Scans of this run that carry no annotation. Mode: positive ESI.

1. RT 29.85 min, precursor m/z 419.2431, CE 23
55.7125 (944) 56.3680 (967) 64.4277 (918) 97.3893 (999) 140.5677 (847) 233.1241 (871)

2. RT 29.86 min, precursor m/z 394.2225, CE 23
60.9300 (492) 66.0560 (442) 148.8824 (445) 201.1879 (524) 202.0894 (999) 228.9605 (950) 256.9423 (459)

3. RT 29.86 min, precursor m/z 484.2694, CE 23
84.9407 (226) 89.0837 (210) 228.9685 (353) 253.7768 (216) 254.1239 (198) 484.2747 (999)

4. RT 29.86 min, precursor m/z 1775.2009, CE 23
156.8267 (492) 202.0894 (999) 202.8489 (545) 379.1330 (579) 627.0244 (592)

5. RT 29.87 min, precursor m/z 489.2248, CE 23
103.0011 (45) 126.9175 (57) 301.9059 (50) 327.7559 (48) 369.6982 (53) 400.9843 (79) 489.2249 (999)

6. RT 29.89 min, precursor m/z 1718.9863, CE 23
153.5323 (188) 179.6415 (199) 202.0777 (999) 388.7683 (188) 511.5710 (209) 620.2347 (172) 635.8438 (177) 752.2299 (181) 810.8485 (194) 1255.7810 (227) 1275.1962 (191)

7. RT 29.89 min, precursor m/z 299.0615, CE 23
137.0628 (207) 202.0776 (999) 225.1279 (351) 228.9600 (547) 228.9745 (475) 249.1995 (184)

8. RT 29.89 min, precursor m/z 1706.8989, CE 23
254.3710 (824) 290.4909 (813) 430.1622 (827) 1046.9550 (999) 1061.8918 (987) 1294.4589 (966)

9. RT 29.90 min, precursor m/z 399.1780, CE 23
52.9137 (21) 62.0337 (20) 69.1028 (19) 147.9297 (19) 153.0150 (19) 202.0777 (141) 226.2086 (22) 324.7287 (25) 399.1779 (999)

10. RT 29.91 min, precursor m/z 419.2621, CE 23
52.5387 (232) 74.7115 (265) 78.7391 (274) 98.9229 (238) 113.5935 (271) 147.4695 (261) 158.4255 (281) 202.0782 (999) 203.0831 (257)

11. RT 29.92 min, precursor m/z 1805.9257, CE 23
187.5297 (309) 197.3530 (334) 202.0781 (999) 203.0279 (261) 203.0836 (248) 293.3440 (228) 304.4995 (228) 329.2261 (253) 396.5436 (290) 803.2117 (301) 936.0333 (319)

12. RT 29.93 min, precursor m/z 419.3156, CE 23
228.9627 (999) 240.9552 (683) 265.2169 (722) 265.2345 (761) 310.9406 (638) 332.2972 (662)

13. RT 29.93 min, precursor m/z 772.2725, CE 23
88.9782 (873) 121.1064 (999) 209.8187 (816) 228.9708 (856) 334.9367 (811) 393.2234 (949) 552.0088 (936) 661.6899 (881) 693.8848 (923)

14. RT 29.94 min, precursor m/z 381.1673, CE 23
51.1694 (48) 65.3368 (65) 78.8491 (76) 91.3663 (52) 94.4123 (57) 103.0631 (58) 109.5201 (57) 135.2658 (55) 281.5595 (60) 301.3609 (60) 381.1669 (999)

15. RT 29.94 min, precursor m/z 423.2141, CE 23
85.9593 (52) 92.0963 (51) 157.1761 (52) 218.1925 (50) 218.9202 (53) 423.2141 (999)

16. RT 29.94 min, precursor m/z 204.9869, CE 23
85.1173 (97) 88.9781 (172) 204.9871 (999)

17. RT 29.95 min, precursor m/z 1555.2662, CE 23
150.2396 (426) 170.3993 (470) 185.0618 (382) 202.0894 (999) 213.4180 (456) 280.2362 (475) 281.0148 (433) 292.9044 (525) 338.4064 (500) 501.4234 (459) 1023.3562 (505) 1211.2281 (539)

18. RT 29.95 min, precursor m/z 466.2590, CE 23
55.9140 (884) 70.9124 (929) 137.8395 (892) 183.9142 (999) 284.2190 (818)

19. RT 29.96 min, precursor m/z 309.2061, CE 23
88.9781 (999) 132.1580 (728) 138.8243 (868) 139.0608 (748) 143.1346 (683) 158.8936 (773) 168.9616 (944) 228.9699 (811) 309.2045 (836)

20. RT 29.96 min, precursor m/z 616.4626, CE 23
186.2076 (999) 228.9621 (914) 310.0350 (850) 460.4712 (802)

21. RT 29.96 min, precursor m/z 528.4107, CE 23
89.0598 (527) 105.0132 (509) 110.9360 (440) 111.0357 (494) 126.1701 (480) 134.8623 (474) 156.2012 (519) 158.9520 (499) 202.0894 (999) 222.7878 (478) 314.9565 (439) 495.3182 (654)

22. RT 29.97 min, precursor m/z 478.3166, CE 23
79.0741 (430) 83.9770 (516) 166.9146 (499) 202.0894 (999) 228.9624 (645) 313.2027 (516) 397.9037 (453) 447.4972 (516)

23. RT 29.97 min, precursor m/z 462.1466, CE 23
53.5934 (496) 86.7350 (485) 98.4807 (520) 103.7228 (526) 124.5715 (447) 130.5926 (471) 143.7410 (532) 202.0895 (999)

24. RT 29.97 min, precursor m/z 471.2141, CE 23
121.9904 (131) 149.1938 (135) 191.1385 (152) 247.7437 (143) 471.2126 (999)

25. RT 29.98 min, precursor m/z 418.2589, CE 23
56.8999 (948) 172.2093 (854) 185.8818 (926) 251.1413 (999)

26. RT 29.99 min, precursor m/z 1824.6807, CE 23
188.7959 (869) 204.3070 (847) 303.3820 (818) 358.0143 (836) 467.1913 (891) 549.8391 (856) 605.0268 (949) 928.5224 (921) 1182.8737 (919) 1654.2905 (999)

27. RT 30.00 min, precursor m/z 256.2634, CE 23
250.1703 (7) 256.2633 (999)

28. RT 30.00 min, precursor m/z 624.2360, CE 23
178.9410 (776) 339.1828 (818) 448.9223 (757) 593.5065 (999)

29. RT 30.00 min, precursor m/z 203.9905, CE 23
88.9785 (138) 203.9906 (999)

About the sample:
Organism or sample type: Homo sapiens
Instrument: Thermo Orbitrap Exploris 240
This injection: material: cultured fibroblast cells; treatment: HCMV infection (TB40/E-GFP); time: 24 hours post infection; strain: HFF-hTERT fibroblasts; sample source: Primary human fibroblast cells (HFF)
Dataset: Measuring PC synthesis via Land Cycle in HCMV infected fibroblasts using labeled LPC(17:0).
